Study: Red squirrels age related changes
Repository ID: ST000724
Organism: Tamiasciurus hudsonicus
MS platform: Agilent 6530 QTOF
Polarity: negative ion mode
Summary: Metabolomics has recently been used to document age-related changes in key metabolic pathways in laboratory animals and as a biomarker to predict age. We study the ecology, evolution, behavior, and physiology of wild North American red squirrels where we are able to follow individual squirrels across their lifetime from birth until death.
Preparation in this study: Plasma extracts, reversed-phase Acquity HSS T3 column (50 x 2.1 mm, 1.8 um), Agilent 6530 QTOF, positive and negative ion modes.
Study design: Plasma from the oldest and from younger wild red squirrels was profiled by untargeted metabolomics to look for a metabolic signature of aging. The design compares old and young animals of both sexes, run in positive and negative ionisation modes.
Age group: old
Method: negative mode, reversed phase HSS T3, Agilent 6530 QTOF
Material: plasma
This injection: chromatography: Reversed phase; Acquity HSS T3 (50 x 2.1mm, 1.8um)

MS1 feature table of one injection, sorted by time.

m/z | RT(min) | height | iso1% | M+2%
180.899 | 0.51 | 1.3e3 | - | -
158.978 | 0.51 | 7.0e3 | 14 | 17
102.957 | 0.52 | 7.3e3 | - | -
226.965 | 0.52 | 3.8e3 | - | -
242.943 | 0.52 | 2.8e3 | - | -
145.097 | 0.52 | 2.0e3 | - | -
170.943 | 0.52 | 2.0e3 | - | -
310.929 | 0.52 | 1.9e3 | - | -
306.919 | 0.53 | 8.0e3 | - | -
362.940 | 0.53 | 3.7e3 | - | -
213.085 | 0.53 | 3.3e3 | - | -
648.856 | 0.53 | 2.5e3 | - | -
349.060 | 0.53 | 2.5e3 | - | -
582.880 | 0.53 | 2.2e3 | - | -
514.892 | 0.53 | 2.1e3 | - | -
281.073 | 0.53 | 1.9e3 | - | -
498.915 | 0.53 | 1.8e3 | - | -
199.070 | 0.53 | 1.7e3 | - | -
650.869 | 0.53 | 1.6e3 | - | -
718.857 | 0.53 | 1.6e3 | - | -
566.903 | 0.53 | 1.6e3 | - | -
782.837 | 0.54 | 4.4e3 | - | -
621.012 | 0.54 | 3.8e3 | - | -
553.023 | 0.54 | 3.5e3 | - | -
688.997 | 0.54 | 3.4e3 | - | -
485.035 | 0.54 | 3.2e3 | - | -
756.986 | 0.54 | 2.9e3 | - | -
630.888 | 0.54 | 2.7e3 | - | -
417.049 | 0.54 | 2.6e3 | - | -
674.981 | 0.54 | 2.2e3 | - | -
719.861 | 0.54 | 2.2e3 | - | -
606.995 | 0.54 | 2.1e3 | - | -
426.924 | 0.54 | 2.0e3 | - | -
539.008 | 0.54 | 1.9e3 | - | -
494.913 | 0.54 | 1.8e3 | - | -
742.966 | 0.54 | 1.7e3 | - | -
471.020 | 0.54 | 1.6e3 | - | -
335.044 | 0.54 | 1.3e3 | - | -
264.934 | 0.55 | 4.8e3 | - | -
128.960 | 0.56 | 2.2e3 | - | -
414.804 | 0.58 | 8.2e3 | - | -
540.751 | 0.58 | 7.2e3 | - | -
412.807 | 0.58 | 5.8e3 | - | -
470.766 | 0.58 | 5.7e3 | - | -
358.842 | 0.58 | 5.0e3 | - | -
538.752 | 0.58 | 4.5e3 | - | -
416.801 | 0.58 | 4.3e3 | - | -
302.837 | 0.58 | 3.0e3 | - | -
488.740 | 0.58 | 2.9e3 | - | -
160.915 | 0.59 | 7.8e3 | - | -
530.722 | 0.59 | 6.6e3 | - | -
348.815 | 0.59 | 5.9e3 | - | -
404.776 | 0.59 | 5.7e3 | - | -
222.869 | 0.59 | 5.2e3 | - | -
474.761 | 0.59 | 5.2e3 | - | -
532.719 | 0.59 | 5.1e3 | - | -
402.779 | 0.59 | 4.4e3 | - | -
406.774 | 0.59 | 4.0e3 | - | -
338.786 | 0.60 | 7.5e3 | - | -
462.734 | 0.60 | 7.2e3 | - | -
334.792 | 0.60 | 7.1e3 | - | -
454.703 | 0.60 | 6.0e3 | - | -
162.912 | 0.60 | 5.1e3 | - | -
396.745 | 0.60 | 4.8e3 | - | -
294.804 | 0.60 | 3.6e3 | - | -
452.706 | 0.61 | 7.7e3 | - | -
570.620 | 0.61 | 6.6e3 | - | -
394.747 | 0.61 | 6.0e3 | - | -
510.664 | 0.61 | 5.2e3 | - | -
512.662 | 0.61 | 5.1e3 | - | -
143.035 | 0.61 | 3.8e3 | - | -
284.776 | 0.61 | 7.2e3 | - | -
388.712 | 0.61 | 7.2e3 | - | -
578.564 | 0.61 | 6.5e3 | - | -
203.021 | 0.61 | 6.5e3 | - | -
96.923 | 0.61 | 6.4e3 | - | -
440.680 | 0.61 | 6.1e3 | - | -
382.720 | 0.61 | 6.1e3 | - | -
506.628 | 0.61 | 5.5e3 | - | -
286.772 | 0.61 | 4.9e3 | - | -
460.650 | 0.61 | 4.9e3 | - | -
342.734 | 0.61 | 4.1e3 | - | -
298.114 | 0.61 | 3.6e3 | - | -
402.690 | 0.61 | 3.2e3 | - | -
552.770 | 0.61 | 2.5e3 | - | -
274.792 | 0.61 | 2.2e3 | - | -
330.755 | 0.63 | 7.8e3 | - | -
258.983 | 0.63 | 7.1e3 | - | -
119.947 | 0.63 | 6.5e3 | - | -
124.008 | 0.63 | 5.4e3 | - | -
146.966 | 0.63 | 3.9e3 | - | -
344.732 | 0.63 | 3.3e3 | - | -
226.816 | 0.63 | 2.8e3 | - | -
110.899 | 0.63 | 2.5e3 | - | -
409.984 | 0.63 | 2.3e3 | - | -
168.858 | 0.63 | 2.3e3 | - | -
224.820 | 0.63 | 2.1e3 | - | -
205.018 | 0.63 | 2.1e3 | - | -
407.989 | 0.63 | 2.1e3 | - | -
166.859 | 0.63 | 2.0e3 | - | -
121.944 | 0.63 | 1.8e3 | - | -
78.920 | 0.63 | 1.7e3 | - | -
288.768 | 0.63 | 1.7e3 | - | -
165.041 | 0.64 | 8.3e3 | - | -
129.020 | 0.64 | 5.2e3 | - | -
108.902 | 0.64 | 2.4e3 | - | -
234.043 | 0.64 | 2.2e3 | - | -
341.910 | 0.66 | 5.8e3 | - | -
232.047 | 0.66 | 5.6e3 | - | -
957.967 | 0.66 | 3.9e3 | 27 | -
126.905 | 0.66 | 3.2e3 | - | -
343.906 | 0.66 | 2.5e3 | - | -
323.078 | 0.66 | 2.4e3 | - | -
285.948 | 0.66 | 2.4e3 | - | -
459.821 | 0.66 | 2.2e3 | - | -
457.826 | 0.66 | 2.2e3 | - | -
148.060 | 0.66 | 2.0e3 | - | -
415.858 | 0.66 | 1.5e3 | - | -
88.041 | 0.66 | 8.2e3 | - | -
283.952 | 0.66 | 6.3e3 | - | -
196.019 | 0.66 | 4.9e3 | - | -
189.087 | 0.66 | 4.4e3 | - | -
303.936 | 0.66 | 4.3e3 | - | -
295.944 | 0.66 | 3.4e3 | - | -
297.939 | 0.66 | 3.3e3 | - | -
272.952 | 0.66 | 2.8e3 | - | -
293.064 | 0.66 | 2.1e3 | - | -
353.903 | 0.66 | 2.0e3 | - | -
272.053 | 0.66 | 1.6e3 | - | -
152.988 | 0.67 | 6.3e3 | - | -
201.038 | 0.67 | 6.1e3 | - | -
286.044 | 0.67 | 5.7e3 | - | -
274.102 | 0.67 | 5.6e3 | - | -
493.002 | 0.67 | 5.3e3 | - | -
494.999 | 0.67 | 4.4e3 | - | -
161.041 | 0.67 | 4.4e3 | - | -
132.031 | 0.67 | 4.1e3 | - | -
115.004 | 0.67 | 3.8e3 | - | -
308.096 | 0.67 | 3.8e3 | - | -
296.084 | 0.67 | 2.9e3 | - | -
552.957 | 0.67 | 2.6e3 | - | -
99.009 | 0.67 | 2.6e3 | - | -
288.038 | 0.67 | 2.4e3 | - | -
550.961 | 0.67 | 2.0e3 | - | -
271.057 | 0.67 | 1.6e3 | - | -
461.911 | 0.67 | 1.5e3 | - | -
320.084 | 0.67 | 1.5e3 | - | -
197.026 | 0.67 | 1.5e3 | - | -
451.118 | 0.67 | 1.3e3 | - | -
119.035 | 0.69 | 8.0e3 | - | -
324.094 | 0.69 | 7.3e3 | - | -
126.020 | 0.69 | 6.4e3 | - | -
173.092 | 0.69 | 6.2e3 | - | -
177.040 | 0.69 | 4.6e3 | - | -
207.049 | 0.69 | 4.1e3 | - | -
632.203 | 0.69 | 4.1e3 | 33 | -
172.062 | 0.69 | 4.1e3 | - | -
137.035 | 0.69 | 3.7e3 | - | -
160.061 | 0.69 | 3.7e3 | - | -
209.063 | 0.69 | 3.4e3 | - | -
201.990 | 0.69 | 3.1e3 | - | -
164.975 | 0.69 | 2.9e3 | - | -
220.938 | 0.69 | 2.9e3 | - | -
190.972 | 0.69 | 2.6e3 | - | -
117.022 | 0.69 | 2.3e3 | - | -
403.955 | 0.69 | 2.1e3 | - | -
203.102 | 0.69 | 2.0e3 | - | -
497.001 | 0.69 | 2.0e3 | - | -
690.161 | 0.69 | 1.9e3 | - | -
290.919 | 0.69 | 1.6e3 | - | -
187.104 | 0.69 | 1.6e3 | - | -
554.955 | 0.69 | 1.6e3 | - | -
184.065 | 0.69 | 1.4e3 | - | -
201.801 | 0.70 | 5.2e3 | - | -
404.105 | 0.70 | 3.4e3 | - | -
84.010 | 0.70 | 3.1e3 | - | -
182.060 | 0.70 | 2.3e3 | - | -
114.022 | 0.70 | 2.0e3 | - | -
267.069 | 0.70 | 1.9e3 | - | -
222.933 | 0.70 | 1.6e3 | - | -
147.080 | 0.70 | 1.3e3 | - | -
278.893 | 0.70 | 1.3e3 | - | -
116.071 | 0.71 | 4.2e3 | - | -
384.718 | 0.71 | 2.4e3 | - | -
193.815 | 0.71 | 2.2e3 | - | -
314.073 | 0.71 | 5.3e3 | - | -
146.966 | 0.71 | 4.6e3 | - | -
340.873 | 0.71 | 4.0e3 | - | -
188.057 | 0.71 | 3.8e3 | - | -
87.009 | 0.71 | 2.7e3 | - | -
57.036 | 0.71 | 1.7e3 | - | -
282.913 | 0.72 | 7.3e3 | - | -
284.910 | 0.72 | 4.7e3 | - | -
342.869 | 0.72 | 3.7e3 | - | -
982.990 | 0.72 | 2.5e3 | 30 | -
400.829 | 0.72 | 2.2e3 | - | -
334.999 | 0.72 | 2.2e3 | - | -
388.100 | 0.72 | 2.0e3 | - | -
398.830 | 0.72 | 1.9e3 | - | -
444.673 | 0.72 | 1.7e3 | - | -
458.785 | 0.72 | 1.5e3 | - | -
191.970 | 0.72 | 1.3e3 | - | -
174.040 | 0.73 | 3.9e3 | - | -
175.026 | 0.73 | 2.5e3 | - | -
197.934 | 0.74 | 1.5e3 | - | -
366.888 | 0.74 | 1.3e3 | - | -
214.874 | 0.75 | 3.4e3 | - | -
294.816 | 0.75 | 2.7e3 | - | -
270.955 | 0.76 | 1.8e3 | - | -
274.867 | 0.76 | 1.7e3 | - | -
350.777 | 0.76 | 1.3e3 | - | -
234.859 | 0.76 | 4.7e3 | - | -
236.856 | 0.76 | 3.5e3 | - | -
292.818 | 0.76 | 2.8e3 | - | -
156.915 | 0.77 | 4.7e3 | - | -
209.030 | 0.77 | 2.6e3 | - | -
161.044 | 0.77 | 2.5e3 | - | -
352.774 | 0.77 | 1.6e3 | - | -
176.900 | 0.78 | 2.8e3 | - | -
260.022 | 0.78 | 2.0e3 | - | -
222.910 | 0.78 | 1.7e3 | - | -
147.029 | 0.79 | 4.0e3 | - | -
318.833 | 0.79 | 1.8e3 | - | -
296.846 | 0.79 | 1.7e3 | - | -
178.897 | 0.79 | 1.4e3 | - | -
205.839 | 0.80 | 2.7e3 | - | -
260.876 | 0.80 | 1.8e3 | - | -
148.043 | 0.81 | 4.0e3 | - | -
207.836 | 0.81 | 2.5e3 | - | -
206.004 | 0.81 | 1.5e3 | - | -
186.931 | 0.81 | 1.4e3 | - | -
131.039 | 0.81 | 1.3e3 | - | -
68.996 | 0.81 | 1.2e3 | - | -
102.957 | 0.81 | 2.7e3 | - | -
252.958 | 0.81 | 2.3e3 | - | -
154.999 | 0.81 | 1.5e3 | - | -
289.067 | 0.81 | 1.4e3 | - | -
112.986 | 0.82 | 8.1e3 | - | -
274.871 | 0.82 | 1.8e3 | - | -
184.058 | 0.82 | 1.3e3 | - | -
312.937 | 0.82 | 1.2e3 | - | -
216.909 | 0.83 | 5.3e3 | - | -
115.004 | 0.83 | 2.6e3 | - | -
215.885 | 0.84 | 6.2e3 | - | -
288.917 | 0.84 | 2.9e3 | - | -
199.024 | 0.84 | 1.4e3 | - | -
167.002 | 0.85 | 5.3e3 | - | -
266.934 | 0.85 | 4.2e3 | - | -
224.961 | 0.85 | 2.4e3 | - | -
255.822 | 0.86 | 2.4e3 | - | -
378.075 | 0.86 | 1.5e3 | - | -
318.954 | 0.86 | 1.2e3 | - | -
258.996 | 0.86 | 7.0e3 | - | -
146.044 | 0.86 | 5.2e3 | - | -
115.998 | 0.86 | 4.9e3 | - | -
172.060 | 0.86 | 3.3e3 | - | -
260.992 | 0.86 | 3.0e3 | - | -
148.041 | 0.86 | 1.4e3 | - | -
290.913 | 0.86 | 1.3e3 | - | -
326.987 | 0.86 | 1.3e3 | - | -
126.998 | 0.87 | 7.6e3 | - | -
173.008 | 0.87 | 5.4e3 | - | -
320.987 | 0.87 | 5.2e3 | - | -
307.032 | 0.87 | 2.7e3 | - | -
257.819 | 0.87 | 2.4e3 | - | -
342.970 | 0.87 | 2.2e3 | - | -
230.956 | 0.87 | 1.9e3 | - | -
425.065 | 0.87 | 1.7e3 | - | -
381.036 | 0.87 | 1.5e3 | - | -
306.053 | 0.87 | 1.3e3 | - | -
322.999 | 0.87 | 1.2e3 | - | -
186.044 | 0.88 | 6.1e3 | - | -
171.008 | 0.88 | 3.9e3 | - | -
164.835 | 0.88 | 2.8e3 | - | -
276.911 | 0.88 | 1.9e3 | - | -
305.002 | 0.88 | 1.8e3 | - | -
194.928 | 0.88 | 1.6e3 | - | -
276.957 | 0.88 | 1.6e3 | - | -
278.911 | 0.88 | 1.4e3 | - | -
306.935 | 0.88 | 1.3e3 | - | -
333.094 | 0.89 | 4.2e3 | - | -
131.043 | 0.89 | 2.7e3 | - | -
231.957 | 0.89 | 2.3e3 | - | -
371.010 | 0.89 | 2.0e3 | - | -
136.033 | 0.89 | 1.7e3 | - | -
303.929 | 0.89 | 1.4e3 | - | -
343.988 | 0.89 | 1.3e3 | - | -
160.060 | 0.89 | 1.3e3 | - | -
232.972 | 0.89 | 1.2e3 | - | -
116.032 | 0.90 | 2.7e3 | - | -
145.123 | 0.91 | 1.7e3 | - | -
146.041 | 0.94 | 4.1e3 | - | -
158.081 | 0.97 | 5.1e3 | - | -
163.060 | 0.97 | 2.6e3 | - | -
61.990 | 0.97 | 1.3e3 | - | -
197.972 | 0.97 | 1.3e3 | - | -
412.033 | 0.97 | 1.3e3 | - | -
149.043 | 0.97 | 1.3e3 | - | -
313.052 | 0.98 | 7.0e3 | - | -
186.045 | 0.98 | 6.7e3 | - | -
333.094 | 0.98 | 6.3e3 | 21 | -
292.081 | 0.98 | 2.3e3 | - | -
238.032 | 0.98 | 1.6e3 | - | -
404.098 | 0.98 | 1.6e3 | - | -
232.972 | 0.98 | 1.5e3 | - | -
151.137 | 0.98 | 1.2e3 | - | -
126.999 | 0.99 | 7.2e3 | - | -
307.033 | 0.99 | 3.4e3 | - | -
188.052 | 0.99 | 3.3e3 | - | -
231.961 | 0.99 | 2.4e3 | - | -
203.025 | 0.99 | 2.4e3 | - | -
161.045 | 0.99 | 2.3e3 | - | -
444.996 | 0.99 | 2.3e3 | - | -
323.000 | 0.99 | 2.2e3 | - | -
210.973 | 0.99 | 2.2e3 | - | -
131.037 | 0.99 | 1.6e3 | - | -
181.013 | 0.99 | 1.4e3 | - | -
221.013 | 0.99 | 1.4e3 | - | -
300.959 | 0.99 | 1.3e3 | - | -
174.042 | 1.00 | 3.5e3 | - | -
359.059 | 1.00 | 1.9e3 | - | -
147.026 | 1.01 | 8.0e3 | - | -
271.042 | 1.01 | 3.7e3 | - | -
148.043 | 1.01 | 3.0e3 | - | -
260.993 | 1.01 | 1.4e3 | - | -
138.020 | 1.01 | 1.4e3 | - | -
181.063 | 1.01 | 1.2e3 | - | -
133.050 | 1.01 | 4.0e3 | - | -
263.035 | 1.01 | 3.0e3 | - | -
270.974 | 1.01 | 2.0e3 | - | -
229.081 | 1.01 | 1.4e3 | - | -
276.960 | 1.01 | 1.2e3 | - | -
357.104 | 1.02 | 3.6e3 | - | -
205.034 | 1.03 | 3.2e3 | - | -
136.991 | 1.04 | 7.3e3 | - | -
328.958 | 1.04 | 3.7e3 | - | -
248.990 | 1.04 | 2.2e3 | - | -
266.948 | 1.04 | 1.7e3 | - | -
350.940 | 1.04 | 1.6e3 | - | -
71.014 | 1.05 | 1.9e3 | - | -
341.025 | 1.05 | 1.6e3 | - | -
325.029 | 1.05 | 1.6e3 | - | -
213.889 | 1.06 | 7.3e3 | - | -
215.886 | 1.06 | 4.7e3 | - | -
217.028 | 1.06 | 2.8e3 | - | -
260.873 | 1.06 | 1.3e3 | - | -
154.918 | 1.06 | 3.5e3 | - | -
247.044 | 1.06 | 3.2e3 | - | -
156.915 | 1.07 | 1.6e3 | - | -
312.939 | 1.08 | 1.7e3 | - | -
254.979 | 1.09 | 3.1e3 | - | -
203.018 | 1.09 | 2.8e3 | - | -
305.042 | 1.09 | 2.7e3 | - | -
194.928 | 1.09 | 2.1e3 | - | -
216.909 | 1.10 | 5.9e3 | - | -
173.006 | 1.10 | 4.0e3 | - | -
238.028 | 1.10 | 1.5e3 | - | -
238.892 | 1.11 | 1.8e3 | - | -
169.045 | 1.11 | 1.6e3 | - | -
250.953 | 1.11 | 1.3e3 | - | -
118.942 | 1.12 | 3.0e3 | - | -
164.947 | 1.15 | 6.1e3 | - | -
201.801 | 1.17 | 1.6e3 | - | -
276.963 | 1.17 | 1.5e3 | - | -
199.804 | 1.18 | 7.3e3 | - | -
258.950 | 1.18 | 1.6e3 | - | -
236.968 | 1.20 | 6.9e3 | 6 | -
279.859 | 1.20 | 2.2e3 | - | -
207.836 | 1.21 | 1.3e3 | - | -
167.001 | 1.22 | 6.7e3 | 9 | -
247.984 | 1.22 | 6.7e3 | - | -
290.875 | 1.22 | 4.6e3 | - | -
196.022 | 1.22 | 3.7e3 | - | -
185.994 | 1.22 | 3.7e3 | - | -
396.115 | 1.22 | 2.9e3 | 21 | -
113.021 | 1.22 | 2.5e3 | - | -
164.012 | 1.22 | 1.6e3 | - | -
308.096 | 1.22 | 1.2e3 | - | -
288.879 | 1.22 | 4.3e3 | - | -
372.102 | 1.22 | 2.4e3 | - | -
160.042 | 1.22 | 1.7e3 | - | -
257.074 | 1.22 | 1.5e3 | - | -
205.839 | 1.22 | 1.4e3 | - | -
292.874 | 1.22 | 1.3e3 | - | -
304.056 | 1.22 | 1.2e3 | - | -
288.120 | 1.24 | 2.2e3 | - | -
278.978 | 1.24 | 2.2e3 | - | -
216.983 | 1.25 | 1.3e3 | - | -
276.965 | 1.25 | 1.3e3 | - | -
115.003 | 1.27 | 6.2e3 | - | -
219.013 | 1.27 | 1.8e3 | - | -
270.975 | 1.28 | 3.2e3 | - | -
118.942 | 1.28 | 2.0e3 | - | -
248.993 | 1.29 | 2.7e3 | 23 | -
125.022 | 1.29 | 2.3e3 | - | -
173.009 | 1.29 | 2.2e3 | - | -
291.036 | 1.29 | 1.4e3 | - | -
277.860 | 1.30 | 2.5e3 | - | -
279.858 | 1.30 | 2.2e3 | - | -
155.014 | 1.30 | 2.1e3 | - | -
